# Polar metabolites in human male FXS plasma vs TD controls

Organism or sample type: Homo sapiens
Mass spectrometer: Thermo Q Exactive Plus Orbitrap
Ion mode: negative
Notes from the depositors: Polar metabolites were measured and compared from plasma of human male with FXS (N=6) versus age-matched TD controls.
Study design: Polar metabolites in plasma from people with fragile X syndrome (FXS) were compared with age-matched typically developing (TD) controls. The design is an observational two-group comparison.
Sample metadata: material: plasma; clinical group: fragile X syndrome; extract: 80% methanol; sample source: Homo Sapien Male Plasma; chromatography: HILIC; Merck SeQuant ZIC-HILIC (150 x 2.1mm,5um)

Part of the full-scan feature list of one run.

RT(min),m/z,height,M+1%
1.80,106.040,1.2e7,-
1.80,131.035,1.3e6,-
1.80,473.283,1.0e7,31
1.80,339.200,4.9e6,21
1.80,382.956,1.1e6,19
1.80,293.180,8.9e5,18
1.82,325.184,9.0e6,19
1.82,265.148,2.3e6,13
1.82,278.226,1.8e6,39
1.82,885.551,1.1e6,49
1.82,311.169,9.4e6,17
1.84,297.153,3.1e6,22
1.84,296.236,1.8e6,38
1.84,573.453,9.9e5,42
1.84,286.223,9.3e5,44
1.84,559.474,8.5e5,38
1.85,557.458,1.9e6,-
1.85,297.244,1.5e6,29
1.87,283.264,3.9e7,20
1.87,593.479,2.5e6,41
1.87,595.495,1.1e6,37
1.87,575.469,9.7e5,41
1.87,591.464,9.6e5,38
1.87,307.264,8.8e5,26
1.87,259.199,8.4e5,53
1.87,244.908,7.9e5,-
1.87,281.249,6.7e7,19
1.87,279.233,3.9e7,19
1.87,303.233,2.2e6,21
1.87,222.162,1.4e6,29
1.87,327.233,1.3e6,31
1.87,295.228,1.1e6,30
1.87,269.249,1.1e6,25
1.87,519.406,1.1e6,38
1.87,447.349,1.0e6,29
1.87,473.348,9.9e5,-
1.87,493.390,8.3e5,29
1.89,255.233,7.4e7,17
1.89,367.158,1.0e7,20
1.89,369.174,9.4e6,22
1.89,134.046,5.1e6,-
1.89,277.217,3.4e6,-
1.89,537.417,2.4e6,33
1.89,445.333,1.5e6,31
1.89,233.183,1.5e6,28
1.89,258.191,8.7e5,-
1.89,269.213,8.5e5,25
1.90,253.217,5.6e6,17
1.90,268.205,1.5e6,42
1.90,271.228,1.2e6,20
1.92,465.359,9.5e5,36
1.92,517.390,9.1e5,40
1.92,223.170,8.7e5,-
1.92,397.206,8.2e5,24
1.94,818.557,3.8e6,51
1.94,227.201,3.4e6,16
1.94,842.557,2.3e6,49
1.94,467.374,1.8e6,31
1.94,248.080,1.6e6,34
1.94,844.571,1.2e6,44
1.94,846.588,8.0e5,-
1.94,463.343,9.6e5,31
1.94,671.467,8.8e5,-
1.96,238.077,1.7e6,19
1.96,374.245,1.5e6,25
1.96,199.170,1.4e6,13
1.99,383.154,1.0e6,19
2.01,91.029,1.8e6,-
2.01,213.022,1.3e6,10
2.03,481.281,3.1e6,29
2.03,132.056,2.9e6,-
2.03,131.035,1.5e6,-
2.03,118.040,1.2e6,-
2.04,255.631,9.1e5,37
2.06,230.997,1.6e6,10
2.06,171.138,8.6e5,11
2.06,169.123,8.1e5,-
2.06,229.017,9.4e5,10
2.08,524.279,1.0e6,27
2.10,157.122,1.4e6,11
2.11,500.279,3.0e6,26
2.11,245.049,2.7e6,14
2.13,199.006,1.7e6,10
2.13,165.091,1.4e6,-
2.13,478.295,1.4e6,27
2.13,225.069,1.1e6,-
2.15,584.358,9.1e6,31
2.15,476.279,3.4e6,25
2.15,480.310,1.6e6,24
2.16,582.342,7.8e6,28
2.16,224.061,6.4e6,22
2.16,604.326,3.9e6,31
2.16,437.268,3.4e6,24
2.16,452.279,1.9e6,21
2.16,457.236,1.1e6,30
2.16,606.343,1.1e6,-
2.16,518.326,7.9e5,31
2.18,580.326,1.3e7,31
2.18,459.252,1.2e6,47
2.18,540.331,1.1e6,23
